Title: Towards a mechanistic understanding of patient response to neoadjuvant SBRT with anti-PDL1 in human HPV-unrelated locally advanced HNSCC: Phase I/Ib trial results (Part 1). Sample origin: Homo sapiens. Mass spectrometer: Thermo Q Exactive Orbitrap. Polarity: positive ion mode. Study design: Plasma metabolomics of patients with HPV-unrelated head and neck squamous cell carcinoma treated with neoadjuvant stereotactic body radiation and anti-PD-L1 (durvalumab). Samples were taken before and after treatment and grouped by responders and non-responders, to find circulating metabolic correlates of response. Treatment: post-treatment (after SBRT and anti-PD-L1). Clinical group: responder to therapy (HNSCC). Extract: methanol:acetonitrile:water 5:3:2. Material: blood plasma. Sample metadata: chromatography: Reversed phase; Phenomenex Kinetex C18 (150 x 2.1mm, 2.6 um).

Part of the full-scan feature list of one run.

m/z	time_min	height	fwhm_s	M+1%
584.205	3.98	6.7e4	12	-
103.059	3.98	5.6e4	17	-
633.005	3.98	5.5e4	10	-
153.033	3.98	5.4e4	7	-
518.094	3.98	5.2e4	6	-
635.107	3.98	4.9e4	6	-
403.968	3.98	4.9e4	7	-
237.512	3.98	4.4e4	2	-
281.247	3.98	4.2e4	3	-
466.009	3.98	4.1e4	5	-
170.117	3.98	4.0e4	2	-
509.189	3.98	3.8e4	5	-
169.122	3.98	3.8e4	2	-
150.988	3.98	3.6e4	4	-
493.135	3.98	3.5e4	4	-
97.029	3.98	3.4e4	3	-
332.057	3.98	3.3e4	3	-
194.027	3.99	1.5e5	5	-
127.050	3.99	9.4e4	13	-
464.084	3.99	7.4e4	11	-
140.962	3.99	6.1e4	5	-
558.065	3.99	4.7e4	5	-
175.071	3.99	4.1e4	11	-
356.010	3.99	3.6e4	4	-
115.964	3.99	3.3e4	3	-
102.067	3.99	2.1e5	21	-
173.514	3.99	1.4e5	5	-
110.522	3.99	8.7e4	11	-
146.060	3.99	4.0e4	5	-
124.040	4.00	1.8e5	2	-
85.068	4.00	5.3e4	3	-
476.952	4.01	6.7e4	8	-
227.485	4.01	5.2e4	9	-
224.128	4.01	4.7e4	19	-
704.042	4.01	3.9e4	2	-
241.216	4.01	3.8e4	2	-
634.105	4.01	1.3e5	8	-
609.146	4.01	1.1e5	10	-
244.014	4.01	7.6e4	7	-
667.175	4.01	4.7e4	5	-
479.046	4.01	4.7e4	9	-
124.544	4.01	4.6e4	3	-
111.522	4.01	4.3e4	3	-
122.097	4.01	3.6e4	4	-
318.014	4.01	3.6e4	2	-
332.206	4.02	5.6e4	16	-
325.977	4.02	3.5e4	2	-
309.986	4.02	3.5e4	2	-
388.020	4.03	6.0e4	19	-
286.008	4.03	4.0e4	5	-
330.033	4.03	7.9e4	9	-
368.994	4.03	7.6e4	17	-
83.487	4.03	6.7e4	6	-
82.639	4.03	6.1e4	4	-
327.035	4.03	5.2e4	6	-
156.077	4.03	3.8e4	2	-
299.079	4.03	3.6e4	4	-
706.042	4.03	3.3e4	3	-
191.102	4.04	2.1e5	19	-
196.523	4.04	1.4e5	8	-
178.550	4.04	1.2e5	8	-
94.547	4.04	1.1e5	5	-
127.075	4.04	4.1e4	3	-
98.985	4.04	1.9e5	24	-
190.071	4.04	1.7e5	29	-
285.041	4.04	1.2e5	8	-
629.104	4.04	8.2e4	24	-
240.180	4.04	6.8e4	12	-
488.999	4.04	6.8e4	19	-
372.071	4.04	6.4e4	20	-
101.035	4.04	5.5e4	13	-
138.480	4.04	4.3e4	2	-
94.066	4.04	4.3e4	7	-
181.026	4.04	4.1e4	6	-
354.012	4.05	1.1e5	13	-
100.051	4.05	9.2e4	14	-
379.794	4.05	5.8e4	15	-
84.067	4.05	5.6e4	11	-
189.075	4.05	5.3e4	9	-
169.122	4.05	4.2e4	3	-
144.138	4.05	3.9e4	5	-
357.066	4.05	3.7e4	5	-
153.033	4.05	3.5e4	3	-
287.149	4.05	3.5e4	3	-
218.138	4.05	3.4e4	3	-
110.072	4.05	5.5e4	17	-
258.030	4.06	7.9e4	13	-
170.117	4.06	3.9e4	12	-
814.179	4.07	1.2e5	13	-
581.098	4.07	1.0e5	8	-
538.144	4.07	6.4e4	2	-
241.216	4.07	4.4e4	2	-
196.097	4.07	4.4e4	3	-
198.992	4.07	4.2e4	12	-
370.999	4.07	4.0e4	3	-
355.025	4.07	3.2e4	3	-
387.035	4.07	9.9e4	5	-
694.019	4.08	1.3e5	10	29
133.069	4.08	8.2e4	14	-
689.015	4.08	7.5e4	12	-
928.193	4.08	5.9e4	10	-
241.050	4.08	5.7e4	6	-
706.042	4.08	5.3e4	5	-
94.066	4.08	4.6e4	8	-
154.050	4.08	4.3e4	2	-
155.070	4.08	4.2e4	5	-
137.060	4.08	3.6e4	5	-
157.122	4.08	3.4e4	7	-
350.021	4.09	1.2e5	12	-
343.046	4.09	7.1e4	13	-
118.065	4.09	5.9e4	36	-
182.081	4.09	8.2e4	16	-
299.055	4.09	6.7e4	12	-
925.095	4.09	4.7e4	3	-
196.126	4.09	3.6e4	3	-
174.076	4.09	3.0e4	1	-
709.040	4.10	1.1e5	7	-
132.068	4.10	6.1e4	4	-
194.081	4.10	5.7e4	15	-
215.128	4.10	5.1e4	16	-
128.062	4.10	4.2e4	4	-
138.480	4.10	3.6e4	6	-
109.076	4.10	3.2e4	3	-
236.090	4.10	1.1e5	19	-
293.237	4.10	1.0e5	4	-
127.075	4.10	5.2e4	7	-
83.082	4.10	4.9e4	12	-
509.189	4.10	4.6e4	4	-
138.066	4.10	4.1e4	2	-
91.028	4.10	4.0e4	3	-
87.081	4.10	3.9e4	5	-
102.075	4.10	2.9e4	2	-
636.104	4.11	2.4e5	12	-
363.035	4.11	1.8e5	12	-
676.046	4.11	1.2e5	12	-
290.303	4.11	8.5e4	4	-
383.965	4.11	6.1e4	12	-
379.990	4.11	6.0e4	14	-
264.090	4.11	5.7e4	10	-
285.041	4.11	5.0e4	2	-
115.087	4.11	4.6e4	3	-
137.987	4.11	4.3e4	4	-
174.112	4.11	3.9e4	4	-
100.113	4.11	3.8e4	3	-
169.086	4.11	3.7e4	7	-
202.107	4.11	3.4e4	3	-
447.099	4.11	3.1e4	7	-
641.107	4.11	2.5e5	15	-
237.096	4.11	1.6e5	23	-
345.017	4.11	1.3e5	12	-
872.184	4.11	1.1e5	7	-
675.079	4.11	6.5e4	5	-
521.137	4.11	4.6e4	6	-
130.077	4.11	4.5e4	5	-
635.108	4.11	3.9e4	3	-
201.076	4.11	3.6e4	6	-
932.193	4.12	7.7e4	11	-
403.968	4.12	4.6e4	1	-
130.123	4.12	4.0e4	7	-
324.002	4.12	8.5e4	12	-
174.514	4.12	5.3e4	5	-
687.017	4.12	4.3e4	2	-
146.060	4.12	2.9e4	3	-
674.076	4.13	2.2e5	9	-
187.041	4.13	1.6e5	16	-
303.023	4.13	1.4e5	12	-
300.024	4.13	8.8e4	10	-
643.103	4.13	8.3e4	16	-
676.074	4.13	5.6e4	7	-
357.066	4.13	4.8e4	4	-
214.122	4.13	3.7e4	3	-
162.065	4.13	3.3e4	5	-
213.983	4.13	3.3e4	3	-
595.156	4.13	3.2e4	2	-
171.138	4.13	2.9e4	6	-
353.010	4.13	1.0e5	9	-
469.177	4.13	7.0e4	11	-
175.514	4.13	6.2e4	7	-
661.084	4.13	6.0e4	8	-
248.095	4.13	5.9e4	14	-
141.051	4.13	4.0e4	5	-
295.928	4.15	1.8e5	8	-
82.639	4.15	4.9e4	2	-
212.091	4.15	2.8e4	4	-
931.193	4.15	2.4e5	11	-
290.309	4.15	2.0e5	4	-
110.522	4.15	9.5e4	7	-
146.045	4.15	9.1e4	10	-
637.107	4.15	7.1e4	12	-
75.101	4.15	4.8e4	13	-
662.057	4.15	4.4e4	5	-
70.041	4.15	3.6e4	6	-
195.138	4.15	3.6e4	3	-
297.108	4.15	3.4e4	9	-
166.026	4.16	2.6e5	19	-
158.037	4.16	2.0e5	20	-
660.082	4.16	1.9e5	17	-
642.109	4.16	6.8e4	17	-
174.128	4.16	3.2e4	4	-
281.247	4.16	4.5e4	3	-
94.547	4.18	5.8e4	3	-
101.035	4.18	5.7e4	6	-
194.027	4.18	3.4e4	3	-
293.233	4.18	1.4e5	16	-
292.963	4.18	1.1e5	11	-
199.029	4.18	9.7e4	19	-
612.183	4.18	6.7e4	5	-
527.183	4.18	6.4e4	14	-
952.169	4.18	5.9e4	5	-
145.097	4.18	5.5e4	27	-
207.033	4.18	4.7e4	3	-
196.126	4.18	4.6e4	19	-
258.030	4.18	4.3e4	3	-
521.117	4.18	4.3e4	17	-
292.955	4.18	4.2e4	6	-
873.186	4.18	4.1e4	3	-
103.059	4.18	3.1e4	2	-
158.986	4.18	2.9e4	2	-
122.097	4.18	2.9e4	5	-
538.164	4.19	7.2e4	12	-
132.068	4.19	6.1e4	5	-
403.967	4.19	3.6e4	2	-
268.979	4.19	3.5e4	3	-
292.960	4.20	1.2e5	13	-
127.075	4.20	5.7e4	2	-
85.040	4.20	4.9e4	5	-
201.076	4.20	4.2e4	5	-
218.138	4.20	4.1e4	5	-
263.086	4.20	9.6e4	17	-
332.056	4.20	6.9e4	5	-
173.514	4.20	5.1e4	9	-
111.081	4.20	3.5e4	6	-
241.074	4.21	3.3e4	6	-
85.068	4.21	3.2e4	3	-
216.123	4.21	4.3e4	4	-
108.056	4.21	3.3e4	4	-
143.107	4.21	3.0e4	2	-
269.247	4.21	2.7e4	5	-
171.034	4.22	1.0e5	11	-
213.185	4.22	5.8e4	11	-
612.162	4.22	4.3e4	7	-
195.138	4.22	4.1e4	3	-
443.986	4.22	3.1e4	3	-
69.071	4.22	3.0e4	5	-
374.099	4.22	3.0e4	4	-
158.986	4.22	3.0e4	3	-
91.028	4.23	4.8e4	20	-
71.050	4.23	2.9e4	4	-
99.092	4.24	4.2e4	12	-
138.091	4.24	3.8e4	7	-
667.175	4.24	3.7e4	24	-
165.091	4.25	4.9e4	7	-
141.051	4.25	4.0e4	14	-
167.081	4.25	3.3e4	3	-
585.188	4.25	2.0e5	18	22
295.925	4.25	1.8e5	3	-
623.135	4.25	1.7e5	10	20
656.225	4.25	1.4e5	6	-
290.302	4.25	1.1e5	5	-
295.934	4.25	1.0e5	2	-
140.071	4.25	8.8e4	34	-
146.045	4.25	7.5e4	11	-
180.102	4.25	4.8e4	9	-
658.223	4.25	4.8e4	9	-
629.153	4.25	4.6e4	18	-
202.107	4.25	4.3e4	7	-
218.139	4.25	4.2e4	24	-
209.154	4.25	4.1e4	7	-
164.070	4.25	4.0e4	4	-
482.154	4.25	3.8e4	3	-
128.082	4.25	3.8e4	7	-
99.081	4.25	3.7e4	3	-
224.128	4.25	3.6e4	3	-
435.169	4.25	3.0e4	2	-
675.077	4.25	2.7e4	3	-
203.102	4.26	5.5e4	6	-
447.099	4.26	4.3e4	2	-
153.033	4.26	3.9e4	4	-
166.050	4.26	3.5e4	13	-
97.065	4.26	3.2e4	2	-
373.017	4.26	3.2e4	2	-
316.068	4.26	3.2e4	3	-
127.075	4.26	5.6e4	4	-
877.277	4.26	4.6e4	14	-
155.081	4.26	3.8e4	6	-
174.128	4.26	3.6e4	4	-
268.979	4.26	3.3e4	3	-
125.964	4.26	3.3e4	5	-
290.310	4.27	1.9e5	3	-
168.016	4.27	4.5e4	6	-
194.118	4.27	3.5e4	10	-
108.056	4.27	2.9e4	3	-
521.137	4.28	3.7e4	24	-
293.232	4.28	9.0e4	7	-
94.547	4.28	6.1e4	9	-
196.154	4.28	3.9e4	20	-
156.077	4.28	3.3e4	2	-
182.058	4.28	3.2e4	2	-
228.232	4.28	3.2e4	10	-
323.019	4.28	2.7e4	2	-
257.074	4.29	1.2e5	11	-
147.076	4.29	3.3e4	3	-
181.072	4.29	3.2e4	3	-
102.533	4.29	2.9e4	2	-
295.930	4.30	1.1e5	4	-
101.035	4.30	4.7e4	40	-
94.066	4.30	4.4e4	4	-
80.025	4.30	4.1e4	5	-
85.040	4.30	3.9e4	2	-
147.113	4.30	3.8e4	3	-
153.033	4.30	3.4e4	8	-
173.078	4.30	3.1e4	2	-
69.071	4.30	3.0e4	5	-
169.061	4.30	2.9e4	2	-
107.086	4.30	2.5e4	2	-
169.046	4.30	2.5e4	2	-
188.092	4.31	3.1e4	2	-
281.247	4.31	2.9e4	2	-
214.123	4.32	2.7e4	6	-
181.026	4.33	4.0e4	19	-
159.036	4.33	3.2e4	3	-
174.112	4.33	3.4e4	9	-
155.081	4.33	3.4e4	4	-
75.101	4.34	2.4e4	2	-
150.055	4.35	2.9e4	2	-
324.002	4.36	3.9e4	4	-
138.091	4.36	3.6e4	34	-
115.070	4.36	3.1e4	8	-
539.146	4.36	2.7e4	2	-
166.991	4.36	2.6e4	3	-
172.170	4.36	2.6e4	3	-
295.926	4.37	6.1e4	2	-
212.091	4.37	3.4e4	7	-
447.099	4.37	3.0e4	2	-
121.101	4.37	2.8e4	4	-
118.032	4.37	2.7e4	3	-
369.351	4.37	2.5e4	4	-
264.090	4.37	2.5e4	2	-
429.088	4.37	3.3e4	17	-
130.522	4.37	2.5e4	3	-
199.133	4.37	2.4e4	3	-
127.058	4.38	2.2e4	2	-
181.072	4.38	4.2e4	22	-
353.027	4.38	4.0e4	3	-
125.964	4.38	3.1e4	3	-
115.087	4.38	2.9e4	3	-
75.101	4.38	2.5e4	4	-
350.014	4.39	6.1e4	13	-
174.128	4.39	3.0e4	4	-
185.081	4.39	2.5e4	2	-
730.243	4.39	3.7e4	6	-
185.154	4.39	3.5e4	12	-
242.982	4.39	3.3e4	6	-
128.082	4.39	3.2e4	9	-
156.077	4.39	2.8e4	4	-
140.082	4.40	3.9e4	10	-
112.067	4.40	2.4e4	3	-
297.243	4.41	2.6e4	6	-
183.101	4.42	2.8e4	5	-
207.033	4.42	3.3e4	10	-
293.235	4.43	5.2e4	9	-
168.123	4.43	2.7e4	5	-
186.112	4.43	2.9e4	1	-
124.059	4.43	2.6e4	5	-
89.072	4.43	2.4e4	2	-
172.169	4.43	2.4e4	4	-
97.065	4.44	4.0e4	9	-
658.223	4.44	3.9e4	6	-
144.138	4.44	3.4e4	6	-
227.164	4.44	3.1e4	6	-
73.029	4.44	3.1e4	5	-
607.169	4.44	3.0e4	2	-
137.071	4.44	2.9e4	5	-
237.221	4.44	2.8e4	6	-
292.959	4.45	5.2e4	3	-
293.008	4.45	4.4e4	13	-
368.996	4.45	3.3e4	3	-
70.041	4.45	3.2e4	6	-
329.030	4.45	3.0e4	6	-
182.092	4.45	2.8e4	9	-
148.097	4.45	2.6e4	2	-
199.133	4.45	3.2e4	3	-
202.107	4.45	3.0e4	9	-
290.311	4.46	1.0e5	6	-
295.925	4.46	1.0e5	4	-
140.034	4.46	3.4e4	3	-
324.002	4.46	3.1e4	5	-
172.206	4.46	3.0e4	3	-
482.154	4.46	3.0e4	5	-
188.128	4.46	3.0e4	3	-
174.034	4.46	2.9e4	2	-
730.243	4.46	2.9e4	4	-
595.155	4.46	2.6e4	4	-
174.076	4.46	2.5e4	4	-
130.123	4.46	3.3e4	15	-
353.027	4.46	3.2e4	8	-
269.107	4.46	2.9e4	3	-
83.537	4.46	2.8e4	5	-
357.066	4.48	4.3e4	27	-
153.055	4.48	3.2e4	8	-
